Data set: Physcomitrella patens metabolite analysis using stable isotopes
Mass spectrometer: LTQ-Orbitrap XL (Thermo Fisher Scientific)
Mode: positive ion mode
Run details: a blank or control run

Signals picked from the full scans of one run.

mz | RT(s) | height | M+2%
702.182 | 2883 | 1.2e4 | -
492.370 | 2883 | 1.2e4 | -
388.311 | 2883 | 8.2e3 | -
653.143 | 2883 | 7.6e3 | -
772.257 | 2883 | 7.0e3 | -
377.291 | 2883 | 6.8e3 | -
197.696 | 2883 | 6.1e3 | -
190.050 | 2883 | 5.9e3 | -
578.985 | 2883 | 5.8e3 | -
578.915 | 2883 | 5.0e3 | -
374.098 | 2883 | 5.0e3 | -
408.311 | 2883 | 4.8e3 | -
813.609 | 2883 | 4.7e3 | -
431.086 | 2885 | 8.3e3 | -
521.352 | 2885 | 4.8e3 | -
786.273 | 2885 | 4.7e3 | -
388.315 | 2888 | 2.1e4 | -
703.234 | 2888 | 1.5e4 | -
407.319 | 2888 | 1.0e4 | -
406.321 | 2888 | 9.3e3 | -
478.354 | 2888 | 8.6e3 | -
703.178 | 2888 | 6.5e3 | -
708.205 | 2888 | 6.1e3 | -
271.151 | 2888 | 5.5e3 | -
382.351 | 2888 | 5.2e3 | -
710.167 | 2888 | 5.0e3 | -
702.165 | 2888 | 5.0e3 | -
667.157 | 2888 | 4.7e3 | -
446.120 | 2891 | 3.0e4 | -
520.139 | 2891 | 5.9e3 | -
671.182 | 2891 | 5.9e3 | -
429.090 | 2893 | 4.6e4 | -
704.193 | 2893 | 1.3e4 | -
704.184 | 2893 | 7.1e3 | -
284.295 | 2896 | 1.8e4 | -
670.175 | 2898 | 5.8e4 | -
368.426 | 2898 | 3.4e4 | -
391.298 | 2898 | 1.7e4 | -
590.427 | 2898 | 1.2e4 | -
852.561 | 2898 | 1.0e4 | -
704.242 | 2898 | 9.1e3 | -
727.138 | 2898 | 7.8e3 | -
521.137 | 2898 | 5.9e3 | -
636.397 | 2898 | 5.4e3 | -
732.548 | 2898 | 5.4e3 | -
266.233 | 2898 | 4.8e3 | -
862.549 | 2898 | 4.6e3 | -
707.208 | 2901 | 2.9e4 | -
651.147 | 2901 | 2.0e4 | -
702.192 | 2901 | 1.6e4 | -
546.401 | 2901 | 1.4e4 | -
532.214 | 2901 | 5.0e3 | -
696.469 | 2901 | 5.0e3 | -
740.524 | 2901 | 4.7e3 | -
702.235 | 2903 | 1.8e4 | -
704.232 | 2903 | 1.2e4 | -
400.307 | 2909 | 6.0e3 | -
391.302 | 2911 | 1.1e4 | -
702.256 | 2911 | 9.5e3 | -
703.255 | 2911 | 6.3e3 | -
781.606 | 2911 | 4.7e3 | -
502.375 | 2917 | 1.3e4 | -
702.182 | 2917 | 7.9e3 | -
458.349 | 2922 | 9.7e3 | -
805.552 | 2925 | 1.3e4 | -
703.187 | 2930 | 4.9e3 | -
688.522 | 2936 | 7.0e3 | -
391.275 | 2941 | 1.5e4 | -
388.311 | 2941 | 6.7e3 | -
1105.670 | 2947 | 1.8e4 | -
644.496 | 2947 | 1.1e4 | -
852.235 | 2947 | 6.4e3 | -
1083.688 | 2949 | 1.1e4 | -
391.264 | 2949 | 7.6e3 | -
391.310 | 2949 | 7.6e3 | -
391.261 | 2949 | 5.8e3 | -
299.259 | 2949 | 5.1e3 | -
799.593 | 2955 | 2.8e4 | -
370.332 | 2958 | 4.7e3 | -
600.469 | 2961 | 8.7e3 | -
800.597 | 2963 | 7.3e3 | -
798.590 | 2969 | 5.6e4 | -
819.519 | 2969 | 2.4e4 | -
990.584 | 2969 | 2.3e4 | -
762.182 | 2969 | 5.1e3 | -
429.241 | 2972 | 5.9e4 | 7
556.443 | 2972 | 1.3e4 | -
403.234 | 2972 | 8.8e3 | -
425.216 | 2972 | 5.4e3 | -
1124.650 | 2972 | 5.2e3 | -
1082.616 | 2975 | 9.0e3 | -
688.522 | 2977 | 6.6e3 | -
992.089 | 2980 | 7.0e3 | -
853.565 | 2980 | 5.9e3 | -
512.417 | 2983 | 9.6e3 | -
644.496 | 2989 | 6.4e3 | -
468.391 | 2998 | 1.1e4 | -
368.317 | 3000 | 7.2e3 | -
600.469 | 3003 | 1.0e4 | -
772.595 | 3012 | 2.6e4 | -
